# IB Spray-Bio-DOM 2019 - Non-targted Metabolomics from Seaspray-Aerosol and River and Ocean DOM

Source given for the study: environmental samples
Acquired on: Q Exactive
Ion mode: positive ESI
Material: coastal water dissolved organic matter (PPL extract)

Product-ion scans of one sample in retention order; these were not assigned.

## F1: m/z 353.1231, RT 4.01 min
BEGIN PEAKS
peak 173.096 0.30
peak 201.090 0.35
peak 215.106 0.30
peak 243.102 0.34
peak 261.110 0.30
peak 289.109 0.46
peak 307.115 0.29
peak 317.109 0.34
peak 317.140 0.33
peak 321.106 0.32
peak 321.145 0.44
peak 335.112 0.57
peak 335.160 0.48
peak 353.126 1.00
END PEAKS

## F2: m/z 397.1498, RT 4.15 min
BEGIN PEAKS
peak 227.106 0.40
peak 231.102 0.33
peak 255.101 0.39
peak 259.097 0.31
peak 273.112 0.45
peak 287.092 0.34
peak 287.125 0.38
peak 305.104 0.32
peak 315.123 0.70
peak 333.098 0.33
peak 333.136 0.61
peak 361.130 0.46
peak 379.144 0.71
peak 397.146 1.00
END PEAKS

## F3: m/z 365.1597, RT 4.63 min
BEGIN PEAKS
peak 171.117 0.48
peak 173.096 0.47
peak 199.112 0.54
peak 227.107 0.54
peak 255.139 0.64
peak 283.133 0.64
peak 301.109 0.53
peak 301.144 0.84
peak 319.123 0.58
peak 319.156 0.59
peak 329.139 0.82
peak 333.144 0.85
peak 347.114 0.56
peak 347.152 1.00
END PEAKS

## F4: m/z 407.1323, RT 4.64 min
BEGIN PEAKS
peak 95.049 0.18
peak 105.070 0.25
peak 153.054 0.29
peak 241.123 0.17
peak 255.138 0.16
peak 269.118 0.22
peak 325.144 0.17
peak 343.120 0.16
peak 343.157 0.19
peak 371.151 0.16
peak 375.160 0.19
peak 389.126 0.20
peak 389.170 0.32
peak 407.133 1.00
END PEAKS

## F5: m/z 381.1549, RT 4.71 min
BEGIN PEAKS
peak 173.096 0.43
peak 215.107 0.59
peak 229.123 0.61
peak 243.080 0.81
peak 257.118 0.71
peak 271.133 0.72
peak 299.128 0.58
peak 303.125 0.51
peak 317.139 0.47
peak 335.149 0.51
peak 345.135 0.82
peak 349.138 0.70
peak 363.146 0.81
peak 381.150 1.00
END PEAKS

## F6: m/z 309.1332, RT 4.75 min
BEGIN PEAKS
peak 119.086 0.27
peak 140.107 0.31
peak 161.096 0.26
peak 175.112 0.26
peak 185.096 0.28
peak 189.091 0.34
peak 203.107 0.42
peak 217.122 0.37
peak 231.101 0.33
peak 245.117 0.43
peak 263.129 0.42
peak 277.118 0.36
peak 291.126 0.49
peak 309.136 1.00
END PEAKS

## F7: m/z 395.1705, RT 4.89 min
BEGIN PEAKS
peak 229.123 0.47
peak 271.133 0.51
peak 285.149 0.50
peak 289.108 0.50
peak 313.143 0.52
peak 317.104 0.49
peak 331.119 0.50
peak 331.155 0.79
peak 349.130 0.51
peak 359.149 0.72
peak 363.112 0.56
peak 377.125 0.66
peak 377.167 0.84
peak 395.173 1.00
END PEAKS

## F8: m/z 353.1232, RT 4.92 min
BEGIN PEAKS
peak 173.096 0.48
peak 187.112 0.45
peak 215.107 0.48
peak 229.122 0.45
peak 243.101 0.36
peak 261.113 0.42
peak 267.186 0.70
peak 271.133 0.41
peak 289.108 0.46
peak 289.144 0.80
peak 317.139 0.55
peak 335.112 0.47
peak 335.151 0.88
peak 353.121 1.00
END PEAKS

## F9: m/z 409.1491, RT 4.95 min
BEGIN PEAKS
peak 257.118 0.33
peak 285.112 0.28
peak 299.128 0.30
peak 313.107 0.27
peak 327.123 0.30
peak 331.119 0.28
peak 345.134 0.26
peak 345.171 0.25
peak 373.123 0.28
peak 373.167 0.28
peak 377.129 0.37
peak 391.134 0.53
peak 391.187 0.36
peak 409.147 1.00
END PEAKS

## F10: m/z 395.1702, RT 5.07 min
BEGIN PEAKS
peak 215.107 0.42
peak 257.118 0.42
peak 271.132 0.46
peak 285.112 0.41
peak 299.127 0.46
peak 313.144 0.70
peak 317.140 0.50
peak 331.122 0.50
peak 331.153 0.55
peak 359.150 0.71
peak 363.155 0.41
peak 377.124 0.49
peak 377.165 0.85
peak 395.174 1.00
END PEAKS

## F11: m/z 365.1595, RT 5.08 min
BEGIN PEAKS
peak 213.128 0.32
peak 241.123 0.36
peak 255.138 0.32
peak 273.148 0.31
peak 283.133 0.35
peak 287.131 0.34
peak 301.110 0.31
peak 301.143 0.51
peak 319.155 0.44
peak 329.139 0.39
peak 333.144 0.31
peak 347.112 0.32
peak 347.150 0.53
peak 365.163 1.00
END PEAKS

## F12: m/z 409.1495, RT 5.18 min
BEGIN PEAKS
peak 196.133 0.30
peak 197.136 0.33
peak 257.117 0.24
peak 285.112 0.26
peak 299.129 0.29
peak 303.124 0.23
peak 327.124 0.21
peak 327.160 0.20
peak 331.119 0.28
peak 345.134 0.30
peak 359.114 0.21
peak 377.122 0.23
peak 391.136 0.38
peak 409.144 1.00
END PEAKS

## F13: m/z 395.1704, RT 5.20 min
BEGIN PEAKS
peak 257.117 0.40
peak 271.100 0.42
peak 271.132 0.67
peak 285.149 0.52
peak 289.107 0.40
peak 299.128 0.49
peak 313.144 0.58
peak 317.140 0.43
peak 331.119 0.42
peak 331.155 0.65
peak 359.150 0.49
peak 363.153 0.43
peak 377.163 0.94
peak 395.173 1.00
END PEAKS

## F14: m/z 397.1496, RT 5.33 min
BEGIN PEAKS
peak 213.092 0.28
peak 229.122 0.27
peak 231.102 0.27
peak 241.122 0.33
peak 245.118 0.33
peak 273.113 0.28
peak 287.128 0.33
peak 301.107 0.32
peak 315.160 0.33
peak 319.119 0.33
peak 333.133 0.36
peak 351.142 0.33
peak 379.132 0.38
peak 397.144 1.00
END PEAKS

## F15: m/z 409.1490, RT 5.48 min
BEGIN PEAKS
peak 185.096 0.22
peak 201.091 0.22
peak 243.102 0.24
peak 285.113 0.30
peak 303.123 0.22
peak 317.139 0.26
peak 327.160 0.22
peak 331.119 0.27
peak 345.134 0.30
peak 373.124 0.23
peak 373.166 0.23
peak 391.132 0.31
peak 391.182 0.31
peak 409.144 1.00
END PEAKS

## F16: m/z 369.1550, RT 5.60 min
BEGIN PEAKS
peak 119.086 0.60
peak 145.101 0.77
peak 151.076 0.89
peak 203.107 0.77
peak 227.107 0.60
peak 231.102 0.80
peak 245.118 0.75
peak 259.134 0.59
peak 273.113 0.68
peak 287.128 0.64
peak 291.124 0.75
peak 305.139 1.00
peak 319.116 0.60
peak 351.143 0.71
END PEAKS

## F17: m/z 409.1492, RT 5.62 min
BEGIN PEAKS
peak 257.117 0.97
peak 267.138 0.76
peak 285.113 0.77
peak 285.148 0.78
peak 303.125 0.76
peak 313.108 0.78
peak 313.140 0.83
peak 317.139 0.76
peak 327.160 0.97
peak 331.118 0.94
peak 345.170 0.89
peak 373.167 0.86
peak 391.139 0.89
peak 391.182 1.00
END PEAKS

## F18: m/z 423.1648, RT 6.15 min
BEGIN PEAKS
peak 157.101 0.18
peak 173.096 0.17
peak 241.123 0.19
peak 257.117 0.19
peak 299.128 0.20
peak 313.144 0.20
peak 327.123 0.21
peak 331.154 0.20
peak 345.134 0.24
peak 387.142 0.20
peak 391.138 0.19
peak 405.147 0.24
peak 405.194 0.20
peak 423.161 1.00
END PEAKS

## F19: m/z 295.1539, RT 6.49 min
BEGIN PEAKS
peak 119.086 0.28
peak 170.081 0.47
peak 171.117 0.30
peak 189.091 0.31
peak 189.128 0.34
peak 217.086 0.28
peak 217.122 0.47
peak 231.138 0.35
peak 235.096 0.38
peak 235.132 0.35
peak 249.148 0.34
peak 259.133 0.27
peak 277.144 0.53
peak 295.158 1.00
END PEAKS

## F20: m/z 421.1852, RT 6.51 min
BEGIN PEAKS
peak 83.049 0.48
peak 109.065 0.45
peak 123.081 0.54
peak 161.096 0.46
peak 297.148 0.68
peak 325.142 0.46
peak 343.155 0.49
peak 346.854 0.76
peak 357.170 0.62
peak 361.166 0.52
peak 375.181 0.50
peak 385.164 0.48
peak 388.864 0.66
peak 403.174 1.00
END PEAKS

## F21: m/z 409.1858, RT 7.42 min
BEGIN PEAKS
peak 121.101 0.16
peak 133.101 0.17
peak 159.117 0.18
peak 171.117 0.16
peak 225.127 0.17
peak 229.122 0.16
peak 231.101 0.15
peak 271.134 0.16
peak 285.150 0.26
peak 313.143 0.20
peak 331.154 0.28
peak 359.148 0.19
peak 391.170 0.26
peak 409.190 1.00
END PEAKS

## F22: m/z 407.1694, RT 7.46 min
BEGIN PEAKS
peak 85.065 0.13
peak 109.065 0.12
peak 133.101 0.12
peak 143.085 0.12
peak 145.101 0.13
peak 227.107 0.14
peak 241.123 0.12
peak 311.165 0.13
peak 329.138 0.12
peak 329.174 0.18
peak 375.144 0.15
peak 389.156 0.14
peak 389.201 0.21
peak 407.164 1.00
END PEAKS

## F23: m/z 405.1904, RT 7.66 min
BEGIN PEAKS
peak 93.070 0.14
peak 95.085 0.13
peak 121.101 0.15
peak 123.081 0.14
peak 133.101 0.14
peak 143.086 0.13
peak 225.128 0.14
peak 281.154 0.16
peak 295.169 0.13
peak 327.158 0.17
peak 341.176 0.14
peak 359.185 0.14
peak 387.179 0.21
peak 405.194 1.00
END PEAKS

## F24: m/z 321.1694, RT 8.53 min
BEGIN PEAKS
peak 107.086 0.17
peak 133.102 0.18
peak 157.102 0.16
peak 159.117 0.17
peak 187.111 0.17
peak 201.128 0.18
peak 229.124 0.18
peak 243.139 0.25
peak 257.153 0.19
peak 275.165 0.17
peak 285.149 0.19
peak 303.160 0.31
peak 303.196 0.24
peak 321.168 1.00
END PEAKS

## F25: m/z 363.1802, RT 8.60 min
BEGIN PEAKS
peak 119.086 0.18
peak 133.101 0.20
peak 143.086 0.16
peak 145.101 0.15
peak 147.081 0.16
peak 171.117 0.18
peak 197.133 0.16
peak 225.128 0.15
peak 229.122 0.15
peak 243.139 0.24
peak 285.149 0.22
peak 331.156 0.15
peak 345.171 0.24
peak 363.178 1.00
END PEAKS

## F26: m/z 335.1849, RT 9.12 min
BEGIN PEAKS
peak 107.086 0.23
peak 119.086 0.22
peak 133.101 0.22
peak 159.117 0.27
peak 171.117 0.26
peak 187.112 0.23
peak 215.107 0.22
peak 243.138 0.26
peak 257.153 0.34
peak 289.181 0.25
peak 303.158 0.28
peak 317.175 0.32
peak 317.212 0.23
peak 335.183 1.00
END PEAKS

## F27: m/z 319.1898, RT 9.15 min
BEGIN PEAKS
peak 95.085 0.05
peak 121.101 0.05
peak 145.101 0.05
peak 147.117 0.04
peak 159.117 0.06
peak 171.117 0.05
peak 231.138 0.04
peak 259.133 0.06
peak 261.147 0.11
peak 273.185 0.05
peak 287.129 0.05
peak 301.144 0.07
peak 301.180 0.11
peak 319.188 1.00
END PEAKS

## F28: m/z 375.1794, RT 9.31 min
BEGIN PEAKS
peak 93.070 0.10
peak 95.086 0.11
peak 107.085 0.10
peak 133.101 0.11
peak 145.101 0.10
peak 149.096 0.10
peak 159.117 0.10
peak 177.055 0.11
peak 283.133 0.12
peak 297.147 0.10
peak 315.159 0.11
peak 343.153 0.12
peak 357.206 0.16
peak 375.178 1.00
END PEAKS

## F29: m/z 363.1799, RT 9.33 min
BEGIN PEAKS
peak 81.070 0.15
peak 95.085 0.26
peak 107.086 0.17
peak 109.101 0.15
peak 119.085 0.23
peak 159.117 0.23
peak 229.122 0.15
peak 285.148 0.20
peak 285.185 0.18
peak 303.158 0.17
peak 313.180 0.16
peak 331.156 0.15
peak 345.207 0.22
peak 363.178 1.00
END PEAKS

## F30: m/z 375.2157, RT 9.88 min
BEGIN PEAKS
peak 93.070 0.09
peak 95.086 0.12
peak 105.070 0.08
peak 107.086 0.09
peak 109.101 0.11
peak 119.086 0.10
peak 121.101 0.10
peak 133.101 0.10
peak 157.101 0.11
peak 159.117 0.10
peak 197.096 0.10
peak 325.215 0.12
peak 343.189 0.09
peak 375.214 1.00
END PEAKS

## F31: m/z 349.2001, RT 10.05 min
BEGIN PEAKS
peak 81.070 0.14
peak 107.086 0.18
peak 109.101 0.17
peak 119.086 0.17
peak 121.101 0.16
peak 133.101 0.14
peak 145.102 0.18
peak 159.117 0.13
peak 211.148 0.12
peak 257.154 0.14
peak 317.175 0.13
peak 331.190 0.15
peak 331.227 0.14
peak 349.195 1.00
END PEAKS

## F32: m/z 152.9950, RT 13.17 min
BEGIN PEAKS
peak 88.004 0.13
peak 88.952 0.21
peak 89.002 0.89
peak 98.007 0.33
peak 100.014 0.24
peak 101.011 0.12
peak 111.020 0.07
peak 111.968 1.00
peak 112.018 0.52
peak 117.960 0.24
peak 129.979 0.45
peak 135.970 0.14
peak 140.976 0.10
peak 152.995 0.11
END PEAKS

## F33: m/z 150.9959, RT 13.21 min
BEGIN PEAKS
peak 77.999 0.27
peak 87.004 1.00
peak 90.008 0.02
peak 96.009 0.03
peak 99.014 0.06
peak 110.020 0.27
peak 113.964 0.63
peak 128.019 0.02
peak 131.974 0.31
END PEAKS

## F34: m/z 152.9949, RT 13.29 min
BEGIN PEAKS
peak 88.004 0.11
peak 88.952 0.24
peak 89.002 0.60
peak 98.007 0.29
peak 100.014 0.18
peak 101.012 0.07
peak 106.963 0.06
peak 111.968 1.00
peak 112.018 0.27
peak 117.960 0.17
peak 129.979 0.52
peak 135.970 0.10
peak 140.976 0.07
peak 152.995 0.08
END PEAKS
